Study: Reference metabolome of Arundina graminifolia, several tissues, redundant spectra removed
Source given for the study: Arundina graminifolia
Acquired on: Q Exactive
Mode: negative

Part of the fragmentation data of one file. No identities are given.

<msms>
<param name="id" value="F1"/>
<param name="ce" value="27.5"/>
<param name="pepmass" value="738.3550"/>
<masses>61.988</masses>
<heights>100</heights>
</msms>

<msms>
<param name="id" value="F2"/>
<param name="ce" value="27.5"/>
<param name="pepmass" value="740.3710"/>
<masses>61.988</masses>
<heights>100</heights>
</msms>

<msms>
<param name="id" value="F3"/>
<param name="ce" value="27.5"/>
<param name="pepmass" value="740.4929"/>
<masses>61.988</masses>
<heights>100</heights>
</msms>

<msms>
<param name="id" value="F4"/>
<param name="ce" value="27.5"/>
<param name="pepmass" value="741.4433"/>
<masses>59.014 61.988 70.015 70.019 78.959 185.118 186.122 253.093 277.217 278.221</masses>
<heights>14 5 2 2 2 100 5 5 50 5</heights>
</msms>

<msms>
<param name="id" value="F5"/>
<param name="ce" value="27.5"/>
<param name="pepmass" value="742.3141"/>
<masses>61.988</masses>
<heights>100</heights>
</msms>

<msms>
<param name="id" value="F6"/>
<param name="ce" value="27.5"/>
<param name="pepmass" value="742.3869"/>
<masses>61.988 88.988</masses>
<heights>100 3</heights>
</msms>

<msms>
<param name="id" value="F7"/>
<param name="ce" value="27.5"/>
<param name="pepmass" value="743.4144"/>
<masses>78.959 211.134 277.217 346.389 399.349 506.705 530.945 743.408</masses>
<heights>31 100 74 30 29 29 35 44</heights>
</msms>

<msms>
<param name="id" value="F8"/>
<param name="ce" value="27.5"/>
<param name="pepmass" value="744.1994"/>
<masses>61.988 241.051 256.074 271.098 272.101 433.150 475.161 543.151</masses>
<heights>100 5 16 24 2 6 12 6</heights>
</msms>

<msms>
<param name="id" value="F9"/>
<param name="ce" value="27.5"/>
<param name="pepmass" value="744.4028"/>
<masses>61.988</masses>
<heights>100</heights>
</msms>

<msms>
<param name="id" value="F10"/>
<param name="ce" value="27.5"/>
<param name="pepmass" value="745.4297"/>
<masses>61.988 318.745 345.109 362.183 634.577</masses>
<heights>100 21 19 18 21</heights>
</msms>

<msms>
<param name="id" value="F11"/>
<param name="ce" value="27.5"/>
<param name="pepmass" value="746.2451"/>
<masses>61.988</masses>
<heights>100</heights>
</msms>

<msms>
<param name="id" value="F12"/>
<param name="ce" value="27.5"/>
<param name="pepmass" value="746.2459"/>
<masses>61.988</masses>
<heights>100</heights>
</msms>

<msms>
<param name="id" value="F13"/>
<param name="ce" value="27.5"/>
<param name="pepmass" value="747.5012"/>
<masses>61.988</masses>
<heights>100</heights>
</msms>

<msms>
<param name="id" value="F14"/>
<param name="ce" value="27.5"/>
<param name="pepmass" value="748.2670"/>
<masses>61.988</masses>
<heights>100</heights>
</msms>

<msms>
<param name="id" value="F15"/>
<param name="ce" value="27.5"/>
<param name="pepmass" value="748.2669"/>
<masses>61.988</masses>
<heights>100</heights>
</msms>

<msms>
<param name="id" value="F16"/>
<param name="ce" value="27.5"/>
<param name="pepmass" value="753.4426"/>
<masses>59.014 61.988 78.959 169.124 197.118 198.122 253.093 277.217 278.220 433.208</masses>
<heights>16 7 4 3 100 6 6 49 5 4</heights>
</msms>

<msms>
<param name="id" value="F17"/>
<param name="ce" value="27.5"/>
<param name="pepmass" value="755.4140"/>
<masses>61.988 78.959 170.050 199.134 256.009 277.217 336.120 351.700 702.677 709.112</masses>
<heights>100 42 19 50 26 73 19 19 24 24</heights>
</msms>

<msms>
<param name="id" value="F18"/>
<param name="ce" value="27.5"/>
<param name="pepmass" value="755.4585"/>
<masses>59.014 61.988 70.061 71.014 87.009 101.024 199.134 200.138 235.082 253.093 277.217 278.221</masses>
<heights>8 4 4 3 3 2 79 4 6 6 100 10</heights>
</msms>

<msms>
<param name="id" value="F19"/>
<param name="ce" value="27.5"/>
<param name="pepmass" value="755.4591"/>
<masses>59.014 61.988 70.936 71.014 87.009 89.024 101.024 199.134 200.138 235.082 253.093 277.217 278.221 459.347</masses>
<heights>8 4 3 3 4 2 2 100 9 2 12 73 8 4</heights>
</msms>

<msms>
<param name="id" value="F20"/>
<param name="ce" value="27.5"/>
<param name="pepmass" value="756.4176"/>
<masses>61.988</masses>
<heights>100</heights>
</msms>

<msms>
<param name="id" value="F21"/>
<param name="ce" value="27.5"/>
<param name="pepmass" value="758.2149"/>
<masses>61.988 241.051 256.074 271.098 433.150</masses>
<heights>100 3 8 11 10</heights>
</msms>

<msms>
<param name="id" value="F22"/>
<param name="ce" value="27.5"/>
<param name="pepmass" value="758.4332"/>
<masses>61.988</masses>
<heights>100</heights>
</msms>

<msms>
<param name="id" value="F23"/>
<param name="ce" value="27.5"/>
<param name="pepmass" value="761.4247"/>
<masses>61.988 75.991 180.211 183.832 185.118 211.134 234.996 277.218 278.217 320.913 460.915 538.298</masses>
<heights>40 13 18 15 18 36 16 100 18 17 17 19</heights>
</msms>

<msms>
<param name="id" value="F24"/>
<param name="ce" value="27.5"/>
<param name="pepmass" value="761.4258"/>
<masses>61.988 168.966 277.217 283.980 411.415</masses>
<heights>100 17 39 19 19</heights>
</msms>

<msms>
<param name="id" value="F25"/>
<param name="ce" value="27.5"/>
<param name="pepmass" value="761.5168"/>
<masses>61.988</masses>
<heights>100</heights>
</msms>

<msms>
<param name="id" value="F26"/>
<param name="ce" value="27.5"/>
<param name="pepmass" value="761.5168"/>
<masses>61.988</masses>
<heights>100</heights>
</msms>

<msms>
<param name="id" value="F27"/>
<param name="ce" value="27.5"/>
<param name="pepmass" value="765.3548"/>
<masses>60.993 88.004 88.988 89.024</masses>
<heights>18 4 100 15</heights>
</msms>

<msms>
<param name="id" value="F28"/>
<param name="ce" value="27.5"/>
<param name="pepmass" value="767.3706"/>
<masses>60.993 88.004 88.988 89.024</masses>
<heights>18 4 100 12</heights>
</msms>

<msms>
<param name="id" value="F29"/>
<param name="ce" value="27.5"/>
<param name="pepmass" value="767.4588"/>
<masses>59.014 71.014 101.025 183.139 211.134 212.137 235.082 253.093 277.217 278.221 447.224</masses>
<heights>19 3 2 6 95 6 6 9 100 11 4</heights>
</msms>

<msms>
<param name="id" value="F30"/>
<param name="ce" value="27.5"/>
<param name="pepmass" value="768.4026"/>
<masses>61.988</masses>
<heights>100</heights>
</msms>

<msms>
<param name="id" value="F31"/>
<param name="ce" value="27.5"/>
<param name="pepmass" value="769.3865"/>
<masses>60.993 88.004 88.988 89.024 101.024 114.934</masses>
<heights>17 4 100 16 3 6</heights>
</msms>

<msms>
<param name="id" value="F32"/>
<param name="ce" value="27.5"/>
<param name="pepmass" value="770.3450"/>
<masses>61.988</masses>
<heights>100</heights>
</msms>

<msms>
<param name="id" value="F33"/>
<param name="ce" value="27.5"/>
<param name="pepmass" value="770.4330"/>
<masses>61.988</masses>
<heights>100</heights>
</msms>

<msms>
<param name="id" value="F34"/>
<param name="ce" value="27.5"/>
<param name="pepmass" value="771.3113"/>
<masses>99.926 116.929 116.972 117.019 117.929</masses>
<heights>10 100 3 2 5</heights>
</msms>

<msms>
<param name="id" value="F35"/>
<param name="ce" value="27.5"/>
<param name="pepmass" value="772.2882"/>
<masses>61.988 571.239</masses>
<heights>100 2</heights>
</msms>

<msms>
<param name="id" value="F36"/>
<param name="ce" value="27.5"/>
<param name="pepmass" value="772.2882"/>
<masses>61.988</masses>
<heights>100</heights>
</msms>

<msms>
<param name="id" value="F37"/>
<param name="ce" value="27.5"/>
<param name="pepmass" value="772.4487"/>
<masses>61.988</masses>
<heights>100</heights>
</msms>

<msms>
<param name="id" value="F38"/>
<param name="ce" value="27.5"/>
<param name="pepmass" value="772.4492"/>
<masses>61.988</masses>
<heights>100</heights>
</msms>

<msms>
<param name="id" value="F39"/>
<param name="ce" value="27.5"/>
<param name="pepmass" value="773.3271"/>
<masses>78.959 79.957 96.960</masses>
<heights>10 4 100</heights>
</msms>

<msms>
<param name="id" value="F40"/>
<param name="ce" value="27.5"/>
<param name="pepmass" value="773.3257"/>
<masses>61.988 78.959 79.957 96.960</masses>
<heights>2 7 4 100</heights>
</msms>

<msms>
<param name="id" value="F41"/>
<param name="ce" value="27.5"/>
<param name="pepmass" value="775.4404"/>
<masses>61.988 121.865 183.081 211.134 226.957 277.218 364.407 533.231 629.858</masses>
<heights>100 32 29 78 29 48 31 33 30</heights>
</msms>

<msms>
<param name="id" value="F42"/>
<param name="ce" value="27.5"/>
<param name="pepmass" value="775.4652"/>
<masses>78.959 79.957 96.960 165.019</masses>
<heights>4 3 100 2</heights>
</msms>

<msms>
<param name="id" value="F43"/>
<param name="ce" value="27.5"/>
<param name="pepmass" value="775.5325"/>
<masses>61.988</masses>
<heights>100</heights>
</msms>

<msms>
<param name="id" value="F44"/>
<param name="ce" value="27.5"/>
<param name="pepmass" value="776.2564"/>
<masses>61.988</masses>
<heights>100</heights>
</msms>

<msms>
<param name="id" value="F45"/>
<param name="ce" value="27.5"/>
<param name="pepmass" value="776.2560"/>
<masses>61.988</masses>
<heights>100</heights>
</msms>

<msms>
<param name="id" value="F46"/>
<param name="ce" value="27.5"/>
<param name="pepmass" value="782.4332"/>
<masses>61.988</masses>
<heights>100</heights>
</msms>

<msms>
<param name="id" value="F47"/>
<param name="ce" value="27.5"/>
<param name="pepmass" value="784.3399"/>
<masses>58.030 61.988 70.030 72.009 91.055 147.045 164.072 165.075 206.082 207.085</masses>
<heights>11 3 5 3 3 19 58 2 100 7</heights>
</msms>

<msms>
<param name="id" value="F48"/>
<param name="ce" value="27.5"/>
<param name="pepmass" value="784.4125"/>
<masses>61.988</masses>
<heights>100</heights>
</msms>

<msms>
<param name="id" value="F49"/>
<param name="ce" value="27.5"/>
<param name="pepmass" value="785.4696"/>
<masses>59.014 61.988 71.014 78.959 89.024 116.928 185.118 211.134 212.137 227.128 235.082 253.093 277.217 278.219 513.303</masses>
<heights>6 63 3 2 3 5 34 44 4 3 4 5 100 12 2</heights>
</msms>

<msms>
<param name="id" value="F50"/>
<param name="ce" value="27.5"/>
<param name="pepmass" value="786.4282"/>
<masses>61.988</masses>
<heights>100</heights>
</msms>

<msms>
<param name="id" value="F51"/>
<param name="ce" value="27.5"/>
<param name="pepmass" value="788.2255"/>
<masses>59.014 61.988 71.014 241.051 256.074 271.097 433.150 501.141</masses>
<heights>3 100 2 4 9 12 12 3</heights>
</msms>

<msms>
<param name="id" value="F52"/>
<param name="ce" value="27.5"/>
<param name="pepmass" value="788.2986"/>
<masses>61.988</masses>
<heights>100</heights>
</msms>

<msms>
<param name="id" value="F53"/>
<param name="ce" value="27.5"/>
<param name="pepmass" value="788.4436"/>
<masses>61.988</masses>
<heights>100</heights>
</msms>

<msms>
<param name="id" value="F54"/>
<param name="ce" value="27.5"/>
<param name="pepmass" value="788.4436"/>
<masses>61.988</masses>
<heights>100</heights>
</msms>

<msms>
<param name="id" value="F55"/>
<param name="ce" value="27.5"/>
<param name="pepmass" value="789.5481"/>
<masses>61.988</masses>
<heights>100</heights>
</msms>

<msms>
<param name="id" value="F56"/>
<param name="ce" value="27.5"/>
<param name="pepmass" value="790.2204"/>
<masses>61.988</masses>
<heights>100</heights>
</msms>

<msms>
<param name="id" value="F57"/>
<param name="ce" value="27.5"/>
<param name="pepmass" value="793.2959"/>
<masses>73.029 99.926 116.929 117.019 117.929</masses>
<heights>2 11 100 4 6</heights>
</msms>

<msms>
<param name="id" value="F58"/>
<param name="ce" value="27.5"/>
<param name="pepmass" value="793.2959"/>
<masses>73.029 99.926 116.929 116.972 117.019 117.929</masses>
<heights>2 12 100 2 3 6</heights>
</msms>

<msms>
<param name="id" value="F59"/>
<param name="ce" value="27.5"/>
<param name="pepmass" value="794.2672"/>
<masses>61.988</masses>
<heights>100</heights>
</msms>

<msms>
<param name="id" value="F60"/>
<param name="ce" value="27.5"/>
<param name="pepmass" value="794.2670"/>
<masses>59.014 61.988 71.014</masses>
<heights>2 100 2</heights>
</msms>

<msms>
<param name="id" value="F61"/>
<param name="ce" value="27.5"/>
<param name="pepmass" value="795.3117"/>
<masses>99.926 116.929 116.972 117.019 117.929</masses>
<heights>12 100 2 3 6</heights>
</msms>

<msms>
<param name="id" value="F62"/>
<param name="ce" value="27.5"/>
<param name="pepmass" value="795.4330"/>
<masses>99.926 116.929 117.019 117.929</masses>
<heights>10 100 3 5</heights>
</msms>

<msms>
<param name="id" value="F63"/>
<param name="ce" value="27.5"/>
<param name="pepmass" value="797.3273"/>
<masses>61.988 99.926 116.929 116.972 117.019 117.929</masses>
<heights>2 12 100 3 3 5</heights>
</msms>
